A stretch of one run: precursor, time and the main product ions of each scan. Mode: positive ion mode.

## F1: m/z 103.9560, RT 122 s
>40% | 56.965, 62.930, 79.018
10-40% | 70.013, 64.928
<10% | 88.024, 78.997, 60.987, 60.958, 91.002, 61.008, 103.956, 102.128, 81.996, 81.015

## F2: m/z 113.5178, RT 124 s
>40% | 72.938
10-40% | 89.002, 90.948
<10% | 70.942, 98.008

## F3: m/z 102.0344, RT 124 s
>40% | 56.965, 79.018, 70.013
10-40% | 62.930
<10% | 88.023, 61.008, 78.998, 60.987

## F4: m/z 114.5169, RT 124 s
>40% | 72.938
10-40% | 90.948
<10% | 74.938

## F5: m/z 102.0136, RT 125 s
>40% | 56.965, 79.018, 70.013
10-40% | 62.930
<10% | 88.024, 61.008, 60.987

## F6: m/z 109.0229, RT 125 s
>40% | 87.004, 77.999
10-40% | 88.005
<10% | 86.007, 96.010, 78.999, 72.938

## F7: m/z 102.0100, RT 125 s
>40% | 56.966, 79.018, 70.013
10-40% | 62.930
<10% | 88.024, 61.008, 78.998, 60.987

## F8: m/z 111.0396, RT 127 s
>40% | 87.004, 77.999, 88.005
10-40% | 89.002
<10% | 97.010, 70.942, 78.999, 96.010, 56.966, 98.007, 72.938

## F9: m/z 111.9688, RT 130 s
>40% | 72.938, 87.004, 88.005
10-40% | 77.999, 89.002, 97.010, 90.948
<10% | 78.999, 70.942, 56.965, 98.008, 96.010

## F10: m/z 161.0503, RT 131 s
>40% | 113.964, 138.034, 84.960
10-40% | 72.938, 120.024, 56.943, 121.958, 131.974, 161.050, 97.969
<10% | 90.948, 141.959, 121.966, 80.932, 119.957, 56.965, 125.986, 102.013, 74.953, 140.030, 137.980, 130.966

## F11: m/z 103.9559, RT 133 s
>40% | 56.966, 62.930, 79.018
10-40% | 70.013
<10% | 64.928, 88.024, 61.008, 60.958, 102.128, 78.998, 60.987

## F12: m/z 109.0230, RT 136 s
>40% | 87.004, 77.999
<10% | 88.005, 86.007, 96.010

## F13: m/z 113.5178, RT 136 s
>40% | 72.938
10-40% | 90.948, 89.002
<10% | 70.942, 98.008

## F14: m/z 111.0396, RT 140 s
>40% | 87.004, 77.999
10-40% | 88.005
<10% | 96.010, 89.002

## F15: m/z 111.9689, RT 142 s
>40% | 87.004, 77.999
10-40% | 72.938, 88.005, 89.002
<10% | 90.948, 97.010

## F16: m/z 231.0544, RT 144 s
>40% | 84.960, 229.141, 56.965, 208.955
10-40% | 123.023, 100.991, 189.007, 179.023, 165.034, 192.911, 174.900, 161.012, 190.944
<10% | 207.017, 102.970, 134.955, 113.964, 184.930, 207.946, 120.024, 122.019, 148.035

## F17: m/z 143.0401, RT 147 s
>40% | 121.966, 62.930
10-40% | 103.956
<10% | 131.962

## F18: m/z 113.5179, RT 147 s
>40% | 72.938
10-40% | 89.002, 90.948
<10% | 70.942, 90.001, 98.008, 91.001

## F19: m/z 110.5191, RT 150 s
>40% | 87.004, 77.999
<10% | 88.005, 86.007, 96.010, 72.938

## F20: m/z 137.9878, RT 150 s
>40% | 56.965, 56.943, 113.964
10-40% | 116.972, 72.938, 136.062, 55.935, 136.112, 57.935
<10% | 128.951, 111.969, 97.969, 54.947, 98.962

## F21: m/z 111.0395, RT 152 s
>40% | 87.004, 77.999
<10% | 88.005, 96.010, 72.938, 89.002, 90.948

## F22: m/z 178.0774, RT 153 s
>40% | 178.078
10-40% | 56.965
<10% | 113.964, 97.992, 72.938, 84.960, 56.943, 149.023, 128.951, 116.002, 88.953, 55.935, 176.143, 131.974, 91.055, 119.049, 90.948, 142.967, 141.958, 105.963, 126.972, 149.953

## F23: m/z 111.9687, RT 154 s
>40% | 87.004, 77.999
10-40% | 72.938, 88.004
<10% | 96.010, 89.002, 90.948, 110.020

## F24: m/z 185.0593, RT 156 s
>40% | 113.964, 116.972, 72.938, 114.966, 114.956
10-40% | 84.960, 56.943, 117.980, 115.964, 142.961, 141.959, 73.938, 118.968, 97.969, 98.962, 57.943, 143.958, 116.952, 161.969, 121.966
<10% | 139.988, 160.971

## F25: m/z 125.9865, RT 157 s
>40% | 84.960
10-40% | 124.087, 67.935
<10% | 85.946, 102.971, 81.070, 125.986, 84.045, 124.039

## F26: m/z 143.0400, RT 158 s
>40% | 121.966
10-40% | 62.930, 103.956
<10% | 131.962

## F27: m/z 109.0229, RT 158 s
>40% | 87.004, 77.999
<10% | 86.007, 96.010, 72.938, 88.004

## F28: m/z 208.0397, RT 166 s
>40% | 84.960
10-40% | 125.986, 115.964, 143.997
<10% | 113.964, 102.970, 117.960, 206.190, 56.965, 167.013, 72.938, 57.071, 165.114

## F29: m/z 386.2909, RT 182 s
>40% | 171.014, 153.003, 363.274
10-40% | 137.008, 155.019, 267.144, 251.149, 249.133, 364.276, 345.263, 194.030
<10% | 172.014, 154.003, 178.035, 268.146, 274.165, 162.040, 91.055, 386.290, 138.988, 121.013, 290.159

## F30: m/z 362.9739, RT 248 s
>40% | 116.053, 88.022, 360.977
10-40% | 59.991, 361.365, 362.973, 118.049, 231.970
<10% | 90.018, 117.057, 72.081, 89.025

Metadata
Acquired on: Q Exactive Plus
Run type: standard
Method: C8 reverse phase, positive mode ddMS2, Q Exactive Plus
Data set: acute stage Chagas disease carnitine treatment, large intestine (positive mode)
Keywords: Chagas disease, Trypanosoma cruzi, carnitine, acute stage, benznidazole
